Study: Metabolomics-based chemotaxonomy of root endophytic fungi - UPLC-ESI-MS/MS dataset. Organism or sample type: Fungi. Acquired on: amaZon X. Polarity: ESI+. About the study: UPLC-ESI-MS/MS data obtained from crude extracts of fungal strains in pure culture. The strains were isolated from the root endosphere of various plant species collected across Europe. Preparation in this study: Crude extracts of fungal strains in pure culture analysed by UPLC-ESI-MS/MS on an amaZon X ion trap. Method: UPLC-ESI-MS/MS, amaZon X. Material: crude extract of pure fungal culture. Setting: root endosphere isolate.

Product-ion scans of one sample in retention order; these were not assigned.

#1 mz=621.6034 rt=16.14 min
231.1155 167
239.9909 151
261.1389 158
299.2200 644
300.1409 533
301.2039 152
313.0628 303
326.0548 161
338.3369 283
343.0725 999
344.1209 825
351.2369 163
367.2986 507
368.4157 148
382.2406 242
395.3383 266
418.0534 212
438.1959 151
440.3285 232
447.0225 225
468.1951 203
486.8345 217
495.1973 266
497.1468 150
511.1874 234
522.2095 151
535.3927 297
548.3020 380
558.4039 160
575.6586 314
601.8035 347
603.3702 661
604.4362 155
605.4167 467
606.1954 158
619.5486 158

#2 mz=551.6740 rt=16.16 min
206.2095 396
221.0843 335
237.1778 430
239.1334 267
239.9284 356
253.0711 627
257.1157 314
295.1328 272
298.2982 697
301.1368 538
313.2092 342
315.1163 916
322.1472 245
323.2116 308
343.2216 257
344.1663 791
349.1993 313
383.1790 332
393.0393 253
394.1337 274
421.3051 357
425.1874 232
439.2678 448
459.7721 320
465.1381 656
467.2065 254
479.1159 260
482.3644 384
483.2413 243
505.1450 649
507.1644 809
509.0541 302
509.3226 248
531.6814 336
533.2302 999
534.4186 854

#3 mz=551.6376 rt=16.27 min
224.2097 328
265.0689 326
270.1947 339
297.3347 410
298.2795 999
299.2307 518
301.0925 404
312.8091 315
325.0858 422
344.0829 400
347.1341 503
379.7964 318
381.2419 445
383.9093 360
393.1545 609
394.1791 756
395.1407 501
395.4227 382
397.0376 335
409.2565 461
420.2712 451
422.3077 471
425.2942 738
447.6875 318
464.3376 412
465.1789 744
467.1550 910
480.2720 499
505.1882 346
522.1365 314
531.3967 518
532.2764 349
533.2695 660
534.2084 433
534.4908 424
535.4613 580

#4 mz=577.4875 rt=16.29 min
237.1057 34
253.0817 46
263.1215 33
295.1570 383
296.3616 33
299.1290 45
320.2916 107
329.1780 34
394.2182 35
405.2711 51
407.7773 37
506.3261 38
533.1719 56
535.3673 541
536.3380 198
559.2953 62
560.5231 39
575.3458 999

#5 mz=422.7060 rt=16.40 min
134.1203 543
135.1251 55
148.1552 132
195.1200 112
296.2631 125
297.2675 43
322.2456 105
323.2730 37
336.2539 999
337.2618 429
338.3098 104
350.2727 102
351.2617 68
376.9536 30
377.2302 79
378.1284 34

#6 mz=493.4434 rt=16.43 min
155.1375 103
229.0542 109
243.0387 127
243.2154 80
247.2984 132
260.9554 79
261.2433 112
265.2104 246
269.1855 204
279.2308 328
287.0984 118
325.7695 106
339.0355 117
352.1577 111
381.2431 999
382.2611 435
392.0843 86
407.2714 89
408.0995 102
409.3681 120
432.2540 90
434.3518 86
447.1632 373
448.1216 131
448.2748 77
462.9286 98
469.8023 135
472.3047 80
473.2688 75
474.2890 95
475.0591 117
475.3086 315
476.2124 122
476.4550 196
477.1481 93
487.8784 123

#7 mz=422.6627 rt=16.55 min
134.1353 208
148.1363 131
296.2707 48
322.2432 70
336.2574 999
337.2808 340
338.2285 57
350.3050 118
351.2685 57

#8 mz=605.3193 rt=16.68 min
229.1031 124
239.0994 91
261.0411 83
265.2635 94
269.2184 94
283.2788 92
285.1964 50
299.1785 791
301.2728 59
323.1346 79
325.1606 155
327.1154 50
343.1365 305
344.2014 85
421.3344 47
423.3191 49
425.0854 91
432.3966 59
433.4007 130
437.1625 100
447.3890 94
480.2725 63
491.3116 57
523.2007 54
524.3874 73
536.8984 86
541.3782 999
542.3016 200
542.4658 54
543.4097 89
558.3508 102
559.2623 52
586.4006 116
600.2061 80
603.2877 452
603.5206 69

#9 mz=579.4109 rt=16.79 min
227.1157 64
229.1481 64
239.1068 58
297.1871 224
298.2013 37
299.1686 107
311.1402 101
321.3300 33
325.1180 142
344.2407 49
354.9912 31
375.1569 66
391.3254 36
397.2261 31
403.3330 53
443.1100 40
443.6817 41
462.5220 37
467.1615 43
469.1211 60
490.3737 38
521.3320 30
533.4143 50
535.0844 40
543.3801 33
561.3566 76
563.1993 30
577.4128 999

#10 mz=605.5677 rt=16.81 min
189.1780 53
227.1783 71
255.2572 76
265.1439 57
269.3115 96
299.1458 999
300.1168 70
323.2299 146
325.2076 89
343.1484 604
351.2582 81
433.1985 81
437.2065 130
475.2450 61
507.3589 63
512.4290 63
520.0964 57
522.2559 61
541.2499 329
541.3705 74
542.2431 88
542.4978 91
543.1093 87
543.4327 85
551.2528 97
557.6830 72
559.3364 178
561.3246 71
562.4913 57
569.4141 55
585.7090 128
587.3909 57
597.2411 88
600.2861 77
601.4459 152
603.3770 532

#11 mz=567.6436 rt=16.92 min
249.1156 64
251.1423 32
277.0845 35
287.0895 33
299.1788 103
300.1422 52
306.1369 54
310.1363 31
311.2527 70
312.1956 41
313.2133 31
325.1362 999
326.2205 158
327.1431 144
335.3140 31
375.2532 48
422.8344 56
437.1450 34
466.4905 31
496.3937 70
497.0282 46
497.9135 30
498.4024 59
521.4071 82
522.3040 31
523.3929 32
527.2025 35
537.2732 35
548.3472 74
550.1249 45
565.3615 115

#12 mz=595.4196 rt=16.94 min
299.1783 999
300.2179 210
325.1318 451
326.1387 69
343.1345 495
344.1071 53
387.1039 44
509.2673 32
549.3700 50
593.4362 379

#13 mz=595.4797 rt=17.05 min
299.1589 999
300.1292 118
325.1722 546
326.1147 76
343.1355 270
344.0641 45
437.1327 34
509.3510 37
524.3318 39
525.3468 46
551.2638 32
593.4734 204

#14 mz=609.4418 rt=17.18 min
177.0887 48
268.9887 76
299.1478 999
300.1821 405
315.0746 59
325.1653 256
343.1123 907
344.1696 378
354.7384 69
355.0331 279
356.0397 176
367.2096 369
381.1598 114
385.2405 107
396.1621 81
403.7727 53
409.2651 69
421.3322 63
440.8205 111
443.2093 61
472.7115 64
523.7094 59
529.3108 60
537.3569 55
541.6595 71
546.3747 78
547.3292 97
550.2635 62
552.1534 47
561.5731 65
577.4860 119
591.3506 293
591.7023 102
592.2374 77
593.2867 146
607.4814 855

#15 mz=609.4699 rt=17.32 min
268.9708 66
285.0525 52
299.1788 999
300.1722 193
325.1513 78
326.1746 54
338.1155 77
343.1776 806
344.0844 116
355.0451 326
356.0190 51
367.2445 91
381.3103 59
395.1235 47
430.2097 42
437.4647 43
439.7697 42
440.4931 43
446.3343 43
462.4388 45
467.3905 56
468.2047 50
474.0843 47
480.3654 43
509.1156 51
522.7515 40
524.6783 40
541.3658 42
545.3872 49
564.6704 44
565.3229 57
567.2405 45
587.5237 59
591.2997 47
593.4496 54
607.4657 650

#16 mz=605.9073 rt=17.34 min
255.2901 90
266.2619 125
269.2756 590
270.2596 84
299.1589 999
301.1155 84
325.1622 163
326.1667 102
328.1468 108
340.2215 96
343.1619 599
407.2719 97
433.2519 203
461.4862 82
475.4916 138
480.3289 86
489.3056 89
517.3145 91
530.4744 78
531.4230 174
535.3661 100
541.3759 95
542.3304 95
544.5565 135
558.5675 79
559.1972 94
560.4133 185
566.3583 92
586.4690 279
587.4009 77
588.5740 150
589.2921 123
596.0988 102
601.3927 94
603.4073 233
604.3441 233

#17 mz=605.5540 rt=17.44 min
220.0531 136
225.1327 114
245.0846 166
255.1468 120
269.2142 246
276.2416 115
299.1861 999
311.0104 151
343.1284 694
404.2949 134
424.7215 114
433.2454 161
437.1368 200
437.8004 119
456.8315 152
480.3867 128
489.3553 160
490.2094 147
492.8969 174
518.9984 150
523.3271 219
526.7094 155
528.2092 150
538.5726 126
554.7669 215
559.4213 117
565.2311 111
573.2602 160
586.7758 127
587.4287 197
588.3534 140
589.1085 203
593.3690 113
595.0531 149
596.2762 115
603.4771 288

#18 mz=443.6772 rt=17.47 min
159.0091 217
208.9779 145
226.9743 171
260.8275 182
261.1008 999
263.2692 252
267.1642 342
287.1468 264
306.7867 280
308.8960 226
313.0800 188
315.2717 401
315.6656 260
316.1426 491
327.1250 353
329.2182 144
337.1363 217
339.1821 284
343.1113 138
360.2009 490
370.7092 133
374.8638 174
399.2190 155
402.6685 134
405.2092 135
408.2554 275
409.8042 164
417.4767 134
420.1473 201
420.6876 159
421.3140 152
422.3047 298
425.0906 182
426.2613 432
430.1736 146
437.8232 140

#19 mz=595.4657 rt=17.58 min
299.1675 999
300.1805 311
325.1796 980
326.1614 331
331.1732 95
339.2552 102
343.1917 364
349.2098 80
421.2256 80
437.1497 175
466.1783 79
474.2317 119
475.2032 78
492.1787 97
509.1162 131
510.3022 85
521.7628 81
530.2129 144
531.3149 716
532.2254 335
533.2913 303
534.3181 79
547.0351 149
550.4050 82
554.0311 84
559.4135 78
571.6412 78
572.5074 106
576.3196 224
577.1776 95
577.4414 163
578.7026 153
587.5957 119
588.9617 100
593.4540 904
593.8417 90

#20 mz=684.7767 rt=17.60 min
268.9438 61
324.9499 48
355.0496 239
356.0735 59
358.9275 59
429.0376 999
430.0239 410
431.0115 211
666.6141 382
667.6605 197
668.6582 59
682.4678 63

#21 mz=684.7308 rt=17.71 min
269.0302 55
282.3435 40
324.9495 32
355.0670 226
356.0604 61
358.9332 91
360.6573 31
374.9498 32
429.0447 999
430.0270 407
431.0611 198
630.5529 34
648.5748 87
649.5247 57
666.5927 961
666.8936 47
667.6155 442
668.0936 35
668.6691 54

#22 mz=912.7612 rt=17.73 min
483.1942 135
484.1725 70
485.2507 55
501.1787 123
502.2127 37
650.2462 34
679.2021 127
680.2315 42
697.2150 86
698.2197 36
744.3180 103
745.2971 34
823.3518 61
824.4433 43
839.4170 82
840.4710 55
841.3807 999
842.3685 460
851.4100 64
852.3243 31
867.3942 34
868.4886 132
869.4215 383
870.3940 171
876.4210 46
894.3952 316
895.4135 151

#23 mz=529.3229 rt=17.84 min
286.0788 36
341.0200 199
342.0050 51
411.1367 95
411.7605 31
412.1274 99
426.1180 43
439.2105 146
440.0591 51
453.2476 46
455.1823 229
456.1814 49
457.1449 37
458.0943 999
458.7396 32
459.0920 213
459.9909 36
481.0968 119
482.1712 127
483.1494 833
484.1322 335
485.1957 63
488.0395 33
488.5771 37
500.0234 69
505.6593 45
506.0926 31
506.7137 45
507.7101 30
508.5958 45
511.2365 36
512.1574 61
512.9670 31
513.3639 42
525.3572 44
527.5407 32

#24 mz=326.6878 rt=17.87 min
137.1409 38
172.1471 36
184.0844 77
185.1782 44
186.2167 999
187.1857 50
211.0228 34
224.0842 40
226.1468 96
232.7404 38
244.8595 53
270.1471 37
279.9918 50
283.8029 46
284.0602 51
284.7812 86
285.1849 58
290.9282 41
295.0532 34
296.9633 75
303.7745 105
304.9765 186
306.9280 62
311.6781 34
324.3671 101
324.7928 41

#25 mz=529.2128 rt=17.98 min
214.2303 49
307.1702 47
341.0771 128
342.0533 36
343.0799 31
383.1704 34
411.1010 94
412.1384 131
413.1168 33
415.1026 32
426.2295 54
427.1728 35
429.1452 31
439.0996 122
453.0220 30
455.1745 87
456.0016 46
458.1244 949
459.1165 193
460.1545 46
465.1407 45
470.6989 59
481.1629 57
481.9411 42
482.2149 114
483.1454 999
484.1235 288
506.5952 57
509.7140 39
510.2740 55
511.8214 32

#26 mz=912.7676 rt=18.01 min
412.1666 48
483.2307 110
484.1788 91
501.1360 183
502.0281 38
596.1144 62
650.1989 60
679.2120 78
680.3076 71
694.4421 59
697.2946 106
706.2728 45
716.1678 50
717.3737 59
744.3136 91
769.3265 45
798.3583 58
823.3584 86
825.3924 39
839.3739 96
841.3624 999
842.4122 471
848.5251 43
851.3801 49
852.3733 42
856.3793 37
866.4196 44
867.3611 116
868.3720 133
869.3988 368
870.3608 193
876.3923 59
887.2736 37
892.4772 71
894.3919 340
895.3990 216

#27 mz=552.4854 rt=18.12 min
359.9388 162
361.8843 999
362.8927 296
453.1747 76
455.2326 80
471.6712 77
472.0759 88
472.8257 104
473.0505 71
473.3569 55
478.1602 60
487.6861 65
489.1346 65
490.5042 76
490.8496 131
491.4279 225
491.8644 98
492.1516 207
492.4409 114
492.9109 183
493.4535 63
494.0117 127
495.9134 107
497.4814 56
505.9763 115
509.7850 55
510.0541 64
512.3506 68
512.9296 61
521.2682 75
522.7691 80
523.5470 163
523.8448 72
524.2743 61
529.5624 73
533.9595 85

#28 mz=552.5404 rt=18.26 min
359.9302 82
361.9136 999
362.9147 138
453.3740 41
455.2656 103
471.6995 108
472.1175 40
472.7288 61
473.2746 79
474.2983 53
474.8671 69
475.1656 70
476.1630 54
479.8327 51
490.0536 53
490.6681 79
490.8960 50
491.2066 67
491.4525 72
491.7831 131
492.1897 100
492.4787 128
492.7050 106
493.0341 103
493.3463 72
493.6781 38
494.4629 47
497.2315 64
500.0091 44
500.8629 39
510.3380 39
521.8418 40
522.8273 53
523.1526 115
523.6342 155
535.0569 51

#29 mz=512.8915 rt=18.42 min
413.4203 237
435.2294 139
455.2448 172
467.1712 165
470.7491 200
472.1184 197
473.5670 161
479.0303 135
484.7317 170
485.3554 169
485.6727 280
486.0925 221
487.1057 239
487.5540 147
489.6696 351
490.4634 165
490.8228 184
491.5070 231
492.0625 262
492.2812 180
492.8742 277
493.3569 366
493.9861 152
494.7520 500
495.2487 147
495.7334 350
496.6547 485
498.5192 214
502.1433 233
503.3016 155
504.7686 276
505.2289 144
507.0901 140
508.2633 200
508.6517 276
511.1933 999

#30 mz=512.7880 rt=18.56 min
384.8769 205
448.9708 224
454.9314 214
455.2300 219
466.6978 386
467.8318 241
471.6737 356
472.7256 288
480.6798 201
480.8711 231
484.7103 271
485.0324 213
485.4933 358
485.7512 214
486.0483 215
486.7416 308
487.1895 291
488.9932 319
489.6601 307
491.0716 198
491.3972 636
492.2311 662
492.6616 551
492.9494 330
493.2939 330
494.3651 636
494.7144 683
495.1082 332
496.2361 212
502.1089 281
502.7157 259
503.5607 361
504.0545 200
511.2037 999

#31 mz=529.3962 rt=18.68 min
308.2170 268
341.1895 243
361.9165 176
411.1731 194
412.1336 132
439.1704 119
443.9507 126
458.1284 999
465.8724 267
472.0905 235
483.1165 824
483.8199 480
484.1133 227
484.6962 397
487.7058 156
493.1092 245
501.7251 184
502.7657 261
503.2890 418
503.7553 196
504.6820 121
506.5322 278
507.2840 138
508.5097 194
509.4961 130
509.8915 170
510.0837 266
510.7766 210
511.1915 239
511.6019 147
512.7860 280
513.7228 234
515.4182 131
519.4247 163
519.6537 152
523.5555 183

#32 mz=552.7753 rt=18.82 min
326.2263 172
361.8329 999
440.1835 99
442.1775 142
453.1753 100
455.2311 116
473.1013 203
473.9418 119
474.2704 122
477.1474 150
478.4190 165
491.2878 360
491.6736 205
491.9174 101
492.2977 221
492.6667 100
492.9843 264
493.4327 125
493.6512 126
494.1794 248
494.7531 135
495.2371 158
497.0764 112
500.5904 136
505.2518 134
505.9324 101
506.9178 183
515.5857 109
518.4000 113
519.6582 101
523.3117 113
523.7177 264
524.2672 183
531.2335 169
534.0690 262
536.2273 112

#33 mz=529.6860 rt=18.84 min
343.0234 304
410.3367 295
411.4299 211
429.8734 339
430.2740 212
454.7744 260
458.1489 999
459.1089 302
472.3251 517
483.0551 466
483.2764 622
483.7724 558
484.1248 363
484.8026 722
489.4579 280
490.1140 225
490.3653 346
501.6950 555
501.9613 220
502.3779 318
502.6814 609
504.9275 238
505.2437 309
505.5288 290
505.6981 247
506.0757 445
506.3665 412
507.7804 298
508.0874 362
509.5999 393
510.1922 435
510.6736 364
510.9389 312
512.7281 447
513.2291 508
515.3523 265

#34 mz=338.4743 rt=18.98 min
112.1164 87
123.1154 57
128.0638 60
204.9829 60
210.9279 58
236.0345 123
238.1498 95
251.3043 54
252.7787 222
259.1779 82
267.0074 112
275.9425 81
278.8849 480
280.8661 130
291.8659 311
292.8254 339
293.8210 999
294.7867 300
296.7967 80
298.7281 84
299.6817 69
300.7347 119
303.3730 128
309.0261 87
310.7919 273
311.3343 90
312.1503 142
312.3013 81
315.7665 78
317.0935 77
319.9687 84
320.8475 80
321.9495 83
330.3378 93
334.8713 235
335.8658 83

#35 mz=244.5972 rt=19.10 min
112.9592 201
120.0517 340
134.9272 226
135.1218 196
142.9904 138
149.0832 126
155.1160 288
159.1466 999
161.0215 438
165.1047 940
166.1103 79
172.9594 279
175.1157 561
185.0918 246
186.1789 353
198.9853 239
200.0837 396
201.8330 92
203.8854 38
217.0532 519
221.1172 115
225.1136 117
226.0839 288
227.0858 252
228.9267 100

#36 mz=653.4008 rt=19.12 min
211.0801 52
227.9905 477
244.1458 153
327.9905 90
428.3655 400
429.0518 107
430.0529 278
453.1114 52
474.8025 209
523.6158 434
526.1467 350
552.7162 490
554.7053 88
555.6422 999
559.7117 233
560.5540 260
568.5535 347
572.5861 74
573.9281 608
607.8015 147
613.9551 52
626.7183 954
632.1776 206
638.6158 701
651.6039 428

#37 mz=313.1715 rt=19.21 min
151.1415 81
165.2095 793
220.1784 318
240.1787 450
256.9473 37
257.2373 168
258.1456 265
267.3343 435
291.1470 303
291.7408 672
292.8607 110
295.0618 55
295.2175 141
295.6783 999
296.3654 564
302.7399 243
308.0494 126
308.8314 104

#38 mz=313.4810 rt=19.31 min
109.0905 412
111.1455 86
137.1633 526
147.1779 468
165.0571 145
187.2092 261
188.1724 59
221.1782 177
239.1308 662
254.0208 73
257.1894 733
284.9904 351
295.8033 250
296.8345 126
297.1803 98
297.8974 999

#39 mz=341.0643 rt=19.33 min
103.0216 417
115.0425 467
117.1171 298
125.1148 338
135.0906 123
181.1158 465
193.1771 127
209.1778 639
220.0220 331
247.1202 989
265.1196 999
283.3031 333
285.1158 342
294.7906 290
296.2126 459
298.9609 230
311.9934 369
312.7665 65
320.9276 83
326.8339 200
330.3045 720
335.7604 43

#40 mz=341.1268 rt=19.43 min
171.1154 572
178.9586 319
229.1780 350
244.2409 402
281.8933 38
283.3340 262
285.2479 999
293.8668 96
295.7714 158
297.9010 566
298.7720 149
305.0828 115
311.7679 57
321.1980 529
331.0251 666

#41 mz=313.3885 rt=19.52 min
103.0984 93
108.9927 563
125.1468 999
145.1768 95
158.1406 49
198.9594 285
237.9881 246
239.0921 564
245.2410 270
248.1784 276
251.0200 173
251.9592 240
257.1899 968
267.8967 347
272.8036 734
273.8339 277
283.0387 692
286.0514 107
292.8032 533
296.2717 644
308.7084 122

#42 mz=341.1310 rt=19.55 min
109.0192 377
119.0533 209
124.9114 185
135.1168 255
145.0217 261
148.9901 88
201.1470 298
218.8646 66
223.1157 399
224.1781 391
229.0839 269
244.1119 321
247.1450 315
265.1590 999
281.2091 315
285.1994 205
293.8660 255
299.8655 135
308.0531 122
312.7044 56
324.1441 33
327.0206 73
333.9265 70
337.1768 84
